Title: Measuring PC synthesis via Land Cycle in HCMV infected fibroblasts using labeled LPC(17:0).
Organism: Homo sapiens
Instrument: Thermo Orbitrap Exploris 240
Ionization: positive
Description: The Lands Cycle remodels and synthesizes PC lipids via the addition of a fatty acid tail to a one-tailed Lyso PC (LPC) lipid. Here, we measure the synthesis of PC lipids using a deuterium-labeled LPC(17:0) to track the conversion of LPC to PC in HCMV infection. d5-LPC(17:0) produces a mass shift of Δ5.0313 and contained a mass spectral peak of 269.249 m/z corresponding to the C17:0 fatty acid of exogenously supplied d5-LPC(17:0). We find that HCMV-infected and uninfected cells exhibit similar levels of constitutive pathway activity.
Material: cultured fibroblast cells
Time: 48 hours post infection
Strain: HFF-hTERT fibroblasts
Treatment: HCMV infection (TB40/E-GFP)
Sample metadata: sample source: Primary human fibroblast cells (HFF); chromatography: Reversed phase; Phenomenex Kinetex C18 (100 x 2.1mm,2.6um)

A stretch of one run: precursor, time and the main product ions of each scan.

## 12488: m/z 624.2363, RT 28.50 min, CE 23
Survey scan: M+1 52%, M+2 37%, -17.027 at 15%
|Mass|INTENSITY|
|:---|:---|
|97.8811|0.786|
|105.0347|0.725|
|275.7861|1.000|

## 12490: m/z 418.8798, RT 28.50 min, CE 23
|Mass|INTENSITY|
|:---|:---|
|78.0770|0.138|
|114.8652|0.192|
|202.0776|1.000|
|206.2421|0.200|
|244.1750|0.145|
|274.1337|0.135|
|334.9651|0.158|

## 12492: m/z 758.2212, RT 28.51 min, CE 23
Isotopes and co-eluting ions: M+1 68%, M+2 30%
|Mass|INTENSITY|
|:---|:---|
|80.9479|0.073|
|149.0452|0.193|
|167.0556|0.112|
|202.0773|0.337|
|221.0852|0.192|
|225.0434|0.157|
|239.0951|0.195|
|252.1731|0.069|
|281.0515|0.417|
|295.1028|0.113|
|299.0617|1.000|
|315.8385|0.064|
|341.0181|0.130|
|355.0695|0.479|
|359.0286|0.449|
|415.0370|0.557|
|429.0883|0.724|
|503.1076|0.699|

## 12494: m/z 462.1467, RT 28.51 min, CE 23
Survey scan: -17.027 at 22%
|Mass|INTENSITY|
|:---|:---|
|77.9149|0.127|
|84.9267|0.130|
|202.0779|1.000|
|228.9660|0.178|
|251.9409|0.167|
|432.1219|0.214|

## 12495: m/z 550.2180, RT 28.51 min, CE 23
|Mass|INTENSITY|
|:---|:---|
|60.9973|0.206|
|202.0777|1.000|
|228.9655|0.275|
|303.8362|0.185|
|509.7365|0.216|

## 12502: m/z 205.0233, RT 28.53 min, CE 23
|Mass|INTENSITY|
|:---|:---|
|77.9045|0.064|
|88.9783|0.166|
|156.1099|0.065|
|202.0779|0.214|
|203.0829|0.068|
|205.0233|1.000|

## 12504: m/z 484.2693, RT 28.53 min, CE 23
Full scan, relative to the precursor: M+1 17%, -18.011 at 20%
|Mass|INTENSITY|
|:---|:---|
|76.9532|0.185|
|202.0778|1.000|
|260.0158|0.175|
|301.7406|0.201|
|484.2751|0.210|

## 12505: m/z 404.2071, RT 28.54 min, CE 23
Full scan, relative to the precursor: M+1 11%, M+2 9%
|Mass|INTENSITY|
|:---|:---|
|202.0778|1.000|
|210.9127|0.136|
|228.9696|0.229|
|264.1194|0.170|

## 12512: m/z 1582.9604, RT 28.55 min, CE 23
|Mass|INTENSITY|
|:---|:---|
|164.2704|0.869|
|215.3474|1.000|
|224.6661|0.763|
|244.2904|0.863|
|331.6476|0.802|
|349.4211|0.750|
|937.7071|0.785|
|1099.2856|0.894|
|1388.9795|0.933|
|1506.7365|0.869|

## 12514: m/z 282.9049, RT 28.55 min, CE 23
|Mass|INTENSITY|
|:---|:---|
|51.9199|1.000|
|104.8835|0.980|
|151.1994|0.976|

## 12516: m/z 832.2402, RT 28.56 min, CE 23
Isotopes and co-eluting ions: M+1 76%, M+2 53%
|Mass|INTENSITY|
|:---|:---|
|111.0103|0.102|
|281.0514|0.110|
|299.0623|0.285|
|355.0697|1.000|
|393.0065|0.117|
|429.0869|0.104|
|602.5201|0.100|
|695.2224|0.111|
|732.5026|0.118|
|778.9106|0.113|

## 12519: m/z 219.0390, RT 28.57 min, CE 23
|Mass|INTENSITY|
|:---|:---|
|62.0475|0.172|
|219.0389|1.000|

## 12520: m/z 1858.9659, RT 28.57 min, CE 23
|Mass|INTENSITY|
|:---|:---|
|172.9617|0.798|
|247.0777|0.766|
|406.2214|0.915|
|423.0324|0.775|
|568.0525|0.760|
|631.5801|0.735|
|667.9032|0.747|
|1651.5138|0.832|
|1653.9816|1.000|
|1794.0035|0.967|

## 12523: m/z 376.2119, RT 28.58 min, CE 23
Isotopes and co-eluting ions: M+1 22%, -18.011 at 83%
|Mass|INTENSITY|
|:---|:---|
|52.9993|0.711|
|105.9691|1.000|
|332.0190|0.811|
|344.1995|0.976|

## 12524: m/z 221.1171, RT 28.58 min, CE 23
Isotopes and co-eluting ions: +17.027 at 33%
|Mass|INTENSITY|
|:---|:---|
|82.8821|0.072|
|90.9767|0.247|
|188.1247|0.081|
|221.1170|1.000|

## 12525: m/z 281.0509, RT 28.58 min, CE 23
|Mass|INTENSITY|
|:---|:---|
|88.9783|0.576|
|197.0882|0.485|
|221.1400|0.506|
|228.9586|0.489|
|240.9603|0.516|
|255.0095|0.497|
|281.0507|1.000|

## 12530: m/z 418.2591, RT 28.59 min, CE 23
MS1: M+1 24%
|Mass|INTENSITY|
|:---|:---|
|53.9840|0.898|
|88.9781|0.999|
|91.0231|1.000|
|244.0778|0.960|
|406.3472|0.985|

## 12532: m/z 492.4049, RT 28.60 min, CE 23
|Mass|INTENSITY|
|:---|:---|
|52.9536|0.974|
|148.8379|0.990|
|164.9897|1.000|
|168.2181|0.907|

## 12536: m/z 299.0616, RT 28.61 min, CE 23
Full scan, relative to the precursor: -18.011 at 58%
|Mass|INTENSITY|
|:---|:---|
|114.1210|0.501|
|165.9364|0.500|
|202.0895|1.000|
|218.1884|0.454|
|225.1273|0.926|
|246.9615|0.486|
|276.0066|0.481|
|299.0612|0.680|

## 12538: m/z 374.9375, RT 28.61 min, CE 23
|Mass|INTENSITY|
|:---|:---|
|53.1980|1.000|
|55.0017|0.884|
|59.9632|0.861|
|64.5286|0.840|
|66.8024|0.832|
|69.2227|0.752|
|71.7696|0.857|
|79.9425|0.917|
|93.2801|0.996|
|292.6724|0.882|

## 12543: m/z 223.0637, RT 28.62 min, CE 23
|Mass|INTENSITY|
|:---|:---|
|81.0508|0.314|
|106.8483|0.366|
|208.8998|0.338|
|223.0635|1.000|

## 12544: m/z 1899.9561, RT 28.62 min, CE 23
|Mass|INTENSITY|
|:---|:---|
|183.6538|0.746|
|221.2018|0.941|
|239.5304|0.775|
|366.5302|0.827|
|1496.5159|1.000|

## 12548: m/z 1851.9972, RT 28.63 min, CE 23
|Mass|INTENSITY|
|:---|:---|
|192.5407|0.772|
|334.3769|0.772|
|580.8232|0.829|
|715.9316|1.000|
|790.3064|0.791|
|827.6002|0.873|
|990.5789|0.840|
|1388.0554|0.851|

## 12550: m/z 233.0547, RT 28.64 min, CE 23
|Mass|INTENSITY|
|:---|:---|
|76.8993|0.129|
|85.9595|0.145|
|88.9784|0.167|
|154.1716|0.117|
|233.0543|1.000|

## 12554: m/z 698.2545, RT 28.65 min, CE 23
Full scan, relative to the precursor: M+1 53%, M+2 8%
|Mass|INTENSITY|
|:---|:---|
|83.2798|0.505|
|96.8143|0.548|
|99.6018|0.617|
|202.0895|1.000|
|227.5955|0.490|
|255.2914|0.534|
|276.1904|0.552|

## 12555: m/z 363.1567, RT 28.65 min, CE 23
|Mass|INTENSITY|
|:---|:---|
|88.9782|0.362|
|120.0055|0.233|
|220.8303|0.223|
|228.9576|0.493|
|228.9724|0.528|
|330.3911|0.257|
|336.7737|0.253|
|363.1571|1.000|

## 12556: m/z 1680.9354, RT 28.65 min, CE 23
|Mass|INTENSITY|
|:---|:---|
|536.3762|0.956|
|547.2120|1.000|

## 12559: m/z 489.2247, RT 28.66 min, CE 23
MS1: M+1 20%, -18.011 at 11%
|Mass|INTENSITY|
|:---|:---|
|123.9181|0.059|
|171.1854|0.068|
|489.2253|1.000|

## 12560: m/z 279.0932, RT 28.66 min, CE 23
|Mass|INTENSITY|
|:---|:---|
|74.9264|0.074|
|82.9384|0.079|
|83.1086|0.066|
|115.8592|0.061|
|141.0735|0.072|
|228.9657|0.114|
|255.9359|0.070|
|279.0933|1.000|

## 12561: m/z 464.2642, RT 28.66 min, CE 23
|Mass|INTENSITY|
|:---|:---|
|54.6781|0.922|
|77.5692|0.793|
|178.6701|0.818|
|204.5180|0.880|
|208.9516|0.816|
|308.3355|0.972|
|319.4051|1.000|

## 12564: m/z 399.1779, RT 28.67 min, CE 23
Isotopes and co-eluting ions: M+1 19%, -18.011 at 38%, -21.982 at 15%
|Mass|INTENSITY|
|:---|:---|
|94.8644|0.020|
|213.9018|0.021|
|223.8351|0.024|
|228.9625|0.026|
|356.3245|0.021|
|399.1776|1.000|

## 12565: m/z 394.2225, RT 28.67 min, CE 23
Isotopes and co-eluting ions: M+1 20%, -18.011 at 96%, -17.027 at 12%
|Mass|INTENSITY|
|:---|:---|
|73.1011|0.489|
|85.0598|0.466|
|98.9575|0.431|
|148.1676|0.502|
|202.0895|1.000|
|228.9698|0.750|

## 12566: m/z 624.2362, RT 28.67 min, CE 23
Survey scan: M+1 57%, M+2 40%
|Mass|INTENSITY|
|:---|:---|
|95.1833|1.000|
|104.4214|0.888|
|172.6891|0.783|

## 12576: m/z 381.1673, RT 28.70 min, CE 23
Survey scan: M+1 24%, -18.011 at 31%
|Mass|INTENSITY|
|:---|:---|
|93.9463|0.056|
|228.9698|0.073|
|341.2396|0.051|
|361.7407|0.055|
|373.6973|0.061|
|381.1676|1.000|

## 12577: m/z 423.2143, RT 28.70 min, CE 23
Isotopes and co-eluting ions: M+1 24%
|Mass|INTENSITY|
|:---|:---|
|61.9330|0.114|
|66.0557|0.096|
|83.0264|0.092|
|105.9268|0.134|
|423.2130|1.000|

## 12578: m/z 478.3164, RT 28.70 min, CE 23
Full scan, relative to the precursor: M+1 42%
|Mass|INTENSITY|
|:---|:---|
|56.9446|0.765|
|78.0056|1.000|
|97.9361|0.850|
|258.1194|0.859|
|379.2009|0.854|
|400.7932|0.800|
|424.9588|0.930|

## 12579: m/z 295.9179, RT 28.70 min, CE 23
|Mass|INTENSITY|
|:---|:---|
|107.1422|0.827|
|189.1802|0.714|
|214.9303|0.662|
|228.9629|1.000|

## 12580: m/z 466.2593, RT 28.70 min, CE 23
|Mass|INTENSITY|
|:---|:---|
|58.9527|0.784|
|86.9364|1.000|
|103.8637|0.761|
|135.8297|0.907|
|154.1806|0.788|
|213.8136|0.841|
|332.1825|0.779|

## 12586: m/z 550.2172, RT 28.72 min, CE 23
|Mass|INTENSITY|
|:---|:---|
|72.9524|0.956|
|224.2369|0.917|
|225.8456|0.842|
|259.1885|1.000|
|313.9160|0.882|
|488.4098|0.852|

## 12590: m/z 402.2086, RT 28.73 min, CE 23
|Mass|INTENSITY|
|:---|:---|
|59.0958|0.206|
|61.2890|0.185|
|71.7679|0.194|
|81.2978|0.165|
|89.5017|0.176|
|102.1549|0.185|
|142.2089|0.162|
|147.6134|0.191|
|175.5276|0.189|
|228.9661|1.000|
|353.9874|0.190|

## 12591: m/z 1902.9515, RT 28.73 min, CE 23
|Mass|INTENSITY|
|:---|:---|
|197.9391|0.224|
|202.0894|0.375|
|213.7003|0.224|
|228.9689|1.000|
|266.4742|0.231|
|288.6996|0.235|
|301.9729|0.244|
|507.0789|0.237|
|624.1468|0.222|
|746.3932|0.248|
|786.6121|0.267|
|1267.9771|0.273|
|1513.9199|0.281|

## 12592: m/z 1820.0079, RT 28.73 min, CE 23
|Mass|INTENSITY|
|:---|:---|
|211.9559|0.924|
|463.0977|0.922|
|549.1582|0.801|
|574.6169|0.914|
|749.0970|0.865|
|1326.7347|0.854|
|1425.9485|1.000|
|1758.7775|0.888|

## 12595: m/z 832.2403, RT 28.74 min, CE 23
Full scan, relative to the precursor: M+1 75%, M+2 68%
|Mass|INTENSITY|
|:---|:---|
|139.1283|0.100|
|200.1326|0.082|
|202.0893|0.165|
|221.0846|0.130|
|232.8377|0.084|
|281.0526|0.119|
|285.0081|0.099|
|299.0625|0.275|
|355.0696|1.000|
|415.0353|0.146|
|417.6678|0.089|
|429.0883|0.095|
|503.1076|0.248|
|524.8932|0.086|
|567.7604|0.097|
|618.8745|0.094|
|712.7914|0.106|

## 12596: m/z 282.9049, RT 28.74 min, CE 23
|Mass|INTENSITY|
|:---|:---|
|90.8895|0.490|
|101.9450|0.518|
|202.0895|1.000|

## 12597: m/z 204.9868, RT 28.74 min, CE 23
|Mass|INTENSITY|
|:---|:---|
|88.9783|0.237|
|100.0771|0.101|
|146.9698|0.102|
|204.9869|1.000|

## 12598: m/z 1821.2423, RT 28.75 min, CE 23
|Mass|INTENSITY|
|:---|:---|
|181.9946|0.816|
|192.1590|0.903|
|208.4215|0.844|
|233.2585|0.771|
|257.2124|0.797|
|271.9772|0.815|
|784.2420|1.000|
|1302.3831|0.899|
|1501.5913|0.957|

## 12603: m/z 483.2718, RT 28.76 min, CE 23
|Mass|INTENSITY|
|:---|:---|
|93.0901|0.161|
|184.1956|0.181|
|251.8708|0.149|
|266.0159|0.187|
|299.2784|0.158|
|483.2711|1.000|

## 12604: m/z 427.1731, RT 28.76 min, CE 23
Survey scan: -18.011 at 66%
|Mass|INTENSITY|
|:---|:---|
|202.0775|0.871|
|397.8430|0.144|
|411.1346|0.157|
|427.1720|1.000|

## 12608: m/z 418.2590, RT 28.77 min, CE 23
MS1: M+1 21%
|Mass|INTENSITY|
|:---|:---|
|63.0236|0.195|
|71.9419|0.181|
|82.0743|0.191|
|164.8662|0.171|
|202.0779|1.000|
|203.0831|0.206|

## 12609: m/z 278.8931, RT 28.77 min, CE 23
|Mass|INTENSITY|
|:---|:---|
|69.0225|0.120|
|82.9454|0.137|
|202.0776|1.000|
|202.1132|0.135|
|208.8764|0.148|

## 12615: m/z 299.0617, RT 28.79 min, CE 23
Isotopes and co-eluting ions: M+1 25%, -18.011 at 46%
|Mass|INTENSITY|
|:---|:---|
|92.8725|0.173|
|120.8769|0.147|
|121.9186|0.169|
|139.0247|0.165|
|202.0781|1.000|
|203.0833|0.213|
|214.8659|0.168|
|228.9720|0.197|

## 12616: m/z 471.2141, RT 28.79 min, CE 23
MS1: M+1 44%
|Mass|INTENSITY|
|:---|:---|
|108.9191|0.176|
|141.9536|0.174|
|193.2479|0.179|
|202.0777|1.000|
|203.0827|0.296|
|214.0868|0.185|
|361.1922|0.187|
|447.8505|0.188|
|471.2155|0.678|

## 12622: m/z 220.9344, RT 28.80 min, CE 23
|Mass|INTENSITY|
|:---|:---|
|90.9768|0.803|
|152.1411|0.174|
|196.8695|0.188|
|202.0776|1.000|

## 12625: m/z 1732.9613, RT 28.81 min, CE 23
|Mass|INTENSITY|
|:---|:---|
|171.0523|0.842|
|203.0702|0.781|
|219.5998|0.904|
|228.9721|0.899|
|520.9448|0.805|
|523.6773|0.970|
|677.8698|0.849|
|729.6691|0.897|
|1223.4823|1.000|

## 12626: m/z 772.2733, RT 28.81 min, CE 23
|Mass|INTENSITY|
|:---|:---|
|86.8787|0.514|
|107.0757|0.532|
|132.0640|0.538|
|202.0895|1.000|
|301.7906|0.624|
|688.8924|0.573|

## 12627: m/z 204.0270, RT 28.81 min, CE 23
|Mass|INTENSITY|
|:---|:---|
|54.0119|0.109|
|58.0193|0.108|
|99.0676|0.116|
|100.9773|0.121|
|137.1784|0.113|
|196.9702|0.103|
|198.1703|0.114|
|204.0270|1.000|

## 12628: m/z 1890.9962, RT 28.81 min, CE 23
|Mass|INTENSITY|
|:---|:---|
|160.5062|0.716|
|180.5341|0.722|
|205.4470|0.790|
|383.9926|0.748|
|388.7449|0.699|
|418.9134|1.000|
|451.6767|0.709|
|477.4219|0.705|
|492.4010|0.711|
|616.5321|0.711|
|897.1551|0.819|
|1408.4797|0.952|
|1443.5255|0.836|

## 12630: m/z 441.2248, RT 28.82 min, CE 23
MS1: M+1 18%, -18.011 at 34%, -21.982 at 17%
|Mass|INTENSITY|
|:---|:---|
|73.0137|0.043|
|115.0998|0.039|
|126.9945|0.038|
|134.9601|0.035|
|178.0153|0.041|
|441.2243|1.000|

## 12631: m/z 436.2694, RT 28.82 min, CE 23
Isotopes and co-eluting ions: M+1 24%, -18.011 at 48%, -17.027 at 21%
|Mass|INTENSITY|
|:---|:---|
|54.0064|0.470|
|68.9665|0.457|
|73.8800|0.482|
|78.0827|0.490|
|85.0656|0.450|
|88.9781|0.707|
|134.9868|0.532|
|146.1373|0.624|
|168.9855|0.479|
|187.0208|0.508|
|202.0895|1.000|
|228.9678|0.847|

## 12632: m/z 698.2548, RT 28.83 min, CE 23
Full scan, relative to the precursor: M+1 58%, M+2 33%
|Mass|INTENSITY|
|:---|:---|
|149.8203|0.467|
|170.8162|0.457|
|202.0895|1.000|
|221.8938|0.434|
|223.9942|0.463|
|230.2385|0.493|
|238.8204|0.462|
|239.8193|0.566|
|259.0775|0.441|
|295.1027|0.558|
|484.2882|0.501|

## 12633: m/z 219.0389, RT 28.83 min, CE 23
|Mass|INTENSITY|
|:---|:---|
|219.0391|1.000|
|219.0658|0.307|
|219.1009|0.389|
|219.1384|0.855|
|219.1564|0.279|
|219.1748|0.604|
|219.2106|0.305|

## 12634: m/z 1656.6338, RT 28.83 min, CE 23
|Mass|INTENSITY|
|:---|:---|
|210.4996|0.953|
|306.0714|0.905|
|306.4054|1.000|
|520.5519|0.847|
|740.8332|0.958|
|1171.3094|0.978|

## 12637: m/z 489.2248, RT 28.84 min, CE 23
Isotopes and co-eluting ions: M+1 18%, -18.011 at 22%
|Mass|INTENSITY|
|:---|:---|
|61.8996|0.057|
|117.9181|0.053|
|166.9160|0.058|
|188.8300|0.060|
|195.0381|0.057|
|362.2370|0.055|
|489.2255|1.000|

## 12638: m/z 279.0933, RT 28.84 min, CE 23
|Mass|INTENSITY|
|:---|:---|
|50.0604|0.093|
|69.0332|0.078|
|110.9667|0.078|
|139.8709|0.081|
|228.9654|0.118|
|279.0928|1.000|

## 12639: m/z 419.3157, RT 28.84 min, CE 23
|Mass|INTENSITY|
|:---|:---|
|52.8987|0.860|
|56.4921|0.926|
|72.3469|0.813|
|79.1929|0.863|
|80.5492|0.795|
|106.8056|0.918|
|116.1901|0.873|
|195.7509|0.882|
|217.0047|1.000|
|317.5008|0.894|
|401.2855|0.984|

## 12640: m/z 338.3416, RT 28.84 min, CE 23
|Mass|INTENSITY|
|:---|:---|
|77.1058|0.294|
|88.9782|0.326|
|93.8870|0.349|
|150.0411|0.270|
|163.1386|0.292|
|338.3416|1.000|

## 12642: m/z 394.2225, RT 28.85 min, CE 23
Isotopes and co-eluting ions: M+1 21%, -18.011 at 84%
|Mass|INTENSITY|
|:---|:---|
|52.9645|0.659|
|66.9343|0.658|
|77.9288|0.655|
|152.1026|0.606|
|202.0895|1.000|
|206.1306|0.684|
|228.9662|0.787|
|324.7488|0.582|

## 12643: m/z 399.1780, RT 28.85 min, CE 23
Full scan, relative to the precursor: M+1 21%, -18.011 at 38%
|Mass|INTENSITY|
|:---|:---|
|97.0992|0.021|
|203.0851|0.104|
|228.9656|0.034|
|316.9073|0.022|
|335.7484|0.023|
|394.4200|0.019|
|399.1776|1.000|

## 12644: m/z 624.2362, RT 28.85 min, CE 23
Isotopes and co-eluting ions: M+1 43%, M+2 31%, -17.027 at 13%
|Mass|INTENSITY|
|:---|:---|
|116.1540|0.868|
|196.1792|0.848|
|274.8022|0.971|
|374.3918|1.000|
|495.0754|0.925|
|541.1572|0.964|
|578.7249|0.961|

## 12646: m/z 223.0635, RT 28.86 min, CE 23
|Mass|INTENSITY|
|:---|:---|
|99.0611|0.185|
|143.0539|0.151|
|223.0640|1.000|

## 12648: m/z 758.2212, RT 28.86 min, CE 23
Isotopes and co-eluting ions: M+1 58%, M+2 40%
|Mass|INTENSITY|
|:---|:---|
|149.0450|0.129|
|167.0553|0.057|
|221.0848|0.163|
|225.0428|0.066|
|239.0948|0.213|
|281.0512|0.305|
|295.1033|0.073|
|299.0615|1.000|
|299.0817|0.077|
|311.8326|0.048|
|341.0187|0.117|
|355.0699|0.400|
|359.0274|0.278|
|415.0354|0.223|
|429.0884|0.590|
|503.1068|0.552|
|658.8187|0.046|
|758.2249|0.110|

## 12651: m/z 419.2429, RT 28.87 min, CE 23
|Mass|INTENSITY|
|:---|:---|
|74.8765|0.176|
|80.9478|0.173|
|87.1152|0.204|
|228.9664|1.000|
|358.0735|0.198|

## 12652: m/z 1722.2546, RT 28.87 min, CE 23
|Mass|INTENSITY|
|:---|:---|
|171.1059|0.857|
|190.8022|0.749|
|203.0245|0.703|
|271.1063|0.721|
|293.6251|0.705|
|552.4346|0.886|
|552.6612|0.782|
|844.3560|1.000|
|897.9421|0.787|
|968.4568|0.905|
|1401.2869|0.930|
|1647.0637|0.815|

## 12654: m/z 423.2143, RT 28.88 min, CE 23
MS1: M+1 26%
|Mass|INTENSITY|
|:---|:---|
|125.1056|0.084|
|136.9664|0.079|
|212.2102|0.083|
|234.1467|0.078|
|251.7529|0.086|
|423.2136|1.000|
